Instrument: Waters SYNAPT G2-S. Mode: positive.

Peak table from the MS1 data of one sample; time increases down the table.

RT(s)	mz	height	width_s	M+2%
656	846.5614	1.3e3	40	-
656	825.5195	9.2e2	20	-
656	661.4193	7.7e2	73	-
656	797.5049	6.9e2	37	-
656	679.4668	5.9e2	40	-
656	823.5244	5.7e2	37	-
656	130.0650	5.2e2	88	-
656	377.1195	4.4e2	141	-
660	844.5403	1.9e3	25	60
660	735.4512	1.4e3	23	-
660	719.4825	7.8e2	23	-
660	834.5163	7.6e2	28	-
660	661.4321	7.0e2	40	-
660	737.4748	6.5e2	32	-
660	834.5416	5.8e2	23	-
660	774.6075	5.7e2	37	-
660	685.4396	5.6e2	28	-
660	627.3956	5.4e2	25	-
660	326.3783	5.3e2	57	-
664	645.4300	2.1e3	15	-
664	774.5590	2.1e3	40	-
664	661.4030	1.4e3	32	-
664	799.5571	1.3e3	28	-
664	740.5272	9.2e2	69	-
664	842.5356	8.7e2	40	-
664	774.5961	7.7e2	90	-
664	813.6061	6.7e2	48	-
664	800.6118	4.6e2	93	-
664	747.5086	4.3e2	20	-
668	848.5294	2.4e3	20	-
668	812.4856	1.9e3	36	-
668	808.5648	1.4e3	32	-
668	715.4882	5.9e2	32	-
668	813.4782	5.3e2	28	-
668	738.5069	4.7e2	60	-
668	770.5460	4.3e2	20	-
668	784.4684	3.1e2	28	-
668	230.2479	2.8e2	40	-
671	798.5594	2.1e3	32	-
671	441.2963	1.9e3	20	-
671	794.5312	1.9e3	28	-
671	742.5272	7.5e2	41	-
671	636.4250	4.9e2	33	-
671	687.5493	4.6e2	45	-
676	672.4275	2.0e3	16	-
676	707.4988	1.6e3	13	-
676	736.4612	7.0e2	32	-
676	818.5380	5.1e2	28	-
676	718.4639	5.0e2	40	-
676	768.5883	4.6e2	28	-
676	650.4420	4.0e2	28	-
676	337.1056	3.7e2	28	-
680	215.1261	1.5e3	138	-
680	814.6795	1.1e3	49	-
680	810.5051	7.2e2	40	-
680	375.2177	5.6e2	28	-
680	177.1136	4.2e2	84	-
680	192.1390	3.8e2	120	-
680	421.1462	3.7e2	93	-
680	629.4029	3.7e2	32	-
680	701.5340	3.1e2	20	-
680	190.1326	3.0e2	20	-
680	802.4867	2.8e2	32	-
684	217.1049	2.4e3	138	-
684	173.0789	1.4e3	141	-
684	273.1672	1.4e3	133	-
684	213.1100	7.8e2	138	-
684	717.5059	7.7e2	25	-
684	793.5434	7.2e2	45	-
684	817.5912	5.5e2	45	-
684	136.0873	5.2e2	96	-
684	301.1616	4.9e2	120	-
684	149.1081	3.9e2	33	-
684	689.4861	3.8e2	40	-
684	747.4895	3.0e2	36	-
688	629.4353	2.2e3	20	87
688	823.5635	1.9e3	80	-
688	589.4424	1.8e3	23	-
688	638.5334	1.6e3	25	-
688	555.4394	1.5e3	20	-
688	814.5277	1.3e3	36	-
688	125.1077	1.1e3	170	-
688	788.5133	7.4e2	32	-
688	802.5525	7.0e2	28	-
688	778.4948	6.1e2	77	-
688	201.0741	6.1e2	43	-
688	520.3530	5.8e2	93	-
688	662.4407	5.7e2	16	-
688	236.1688	4.6e2	28	-
688	297.2396	4.3e2	28	-
688	151.1229	4.2e2	56	-
688	176.1180	4.2e2	76	-
688	651.5279	4.2e2	45	-
688	587.4282	3.6e2	40	-
688	765.5182	3.4e2	28	-
688	137.0457	3.2e2	20	-
693	816.4924	1.3e3	33	-
693	768.5433	1.0e3	28	-
693	243.1212	6.8e2	65	-
693	233.0790	6.3e2	113	-
693	193.1331	5.3e2	52	-
693	245.0996	5.0e2	96	-
693	828.4986	5.0e2	32	-
693	752.5197	4.8e2	40	-
693	784.5294	4.4e2	36	-
693	717.5239	4.4e2	73	-
693	652.5322	3.3e2	40	-
693	139.0982	3.0e2	68	-
696	652.5130	1.6e3	28	-
696	760.5876	1.1e3	25	-
696	796.5577	1.1e3	33	-
696	743.5266	8.3e2	28	-
696	273.0947	8.1e2	76	-
696	786.5062	6.1e2	33	-
696	812.5073	6.0e2	45	-
696	795.5526	4.6e2	25	-
696	595.4314	4.1e2	23	-
696	133.0767	3.7e2	28	-
700	185.1151	9.8e2	150	-
700	271.1879	5.2e2	133	-
700	280.0964	4.4e2	125	-
700	811.5355	3.3e2	56	-
700	629.4640	3.1e2	28	-
704	829.5246	1.6e3	13	-
704	382.3205	7.6e2	53	-
704	746.5727	7.5e2	68	-
704	111.0921	7.3e2	161	-
704	747.5724	6.4e2	25	-
704	716.5296	6.1e2	23	-
704	638.4623	5.3e2	28	-
704	738.4941	5.0e2	43	-
704	165.1392	4.2e2	28	-
704	662.3969	3.2e2	28	-
704	114.0914	2.7e2	35	-
708	655.4750	1.4e3	16	-
708	767.4596	8.5e2	33	-
708	655.4619	8.3e2	25	-
708	705.4907	6.6e2	20	-
708	689.5090	5.9e2	23	-
708	706.4808	5.9e2	61	-
713	834.5977	1.8e3	33	-
713	776.5181	1.8e3	40	-
713	807.5547	1.3e3	40	-
713	836.5249	8.6e2	33	-
713	773.5819	7.8e2	32	-
713	794.5316	6.4e2	36	-
713	743.4549	5.2e2	28	-
713	810.6532	4.1e2	56	-
716	772.5828	1.9e3	40	20
716	838.5438	1.1e3	48	-
716	849.5494	9.8e2	25	-
716	792.4881	9.7e2	40	-
716	591.4586	8.6e2	36	-
716	795.5692	5.2e2	28	-
716	793.4657	5.0e2	20	-
716	810.5341	4.9e2	36	-
716	737.4775	4.2e2	23	-
716	399.2496	3.9e2	84	-
721	317.1200	1.3e3	133	-
721	800.5749	1.3e3	23	-
721	820.5478	1.3e3	25	-
721	269.2265	1.2e3	81	-
721	766.5364	1.2e3	65	-
721	819.5020	1.1e3	23	-
721	793.4817	8.6e2	20	-
721	138.1029	8.1e2	113	-
721	836.6191	8.1e2	33	-
721	837.6177	7.4e2	20	-
721	836.5083	7.1e2	41	-
721	792.4982	6.1e2	48	-
721	335.1240	5.1e2	28	-
721	120.1026	4.5e2	28	-
721	728.5222	4.4e2	25	-
721	839.5731	3.0e2	28	-
721	368.4265	2.7e2	40	-
721	839.6293	2.4e2	45	-
724	613.4400	2.0e3	16	-
724	803.5465	2.0e3	32	-
724	629.4160	1.7e3	23	-
724	819.5901	1.5e3	20	-
724	636.5161	1.3e3	23	-
724	824.5761	1.1e3	84	-
724	842.5868	1.0e3	28	-
724	788.5179	9.2e2	53	-
724	634.5007	8.7e2	20	-
724	797.5575	7.7e2	28	-
724	650.4965	6.5e2	15	-
724	787.6544	6.1e2	23	-
724	746.5979	5.3e2	88	-
724	817.5649	5.1e2	28	-
724	773.5088	5.0e2	48	-
724	239.0896	3.6e2	28	-
724	745.5352	3.4e2	23	-
724	301.0752	3.3e2	36	-
724	311.2556	3.1e2	40	-
724	771.5569	2.7e2	32	-
728	775.5645	8.6e2	36	-
728	125.0909	6.4e2	128	-
728	261.1316	6.0e2	76	-
728	163.0983	5.6e2	161	-
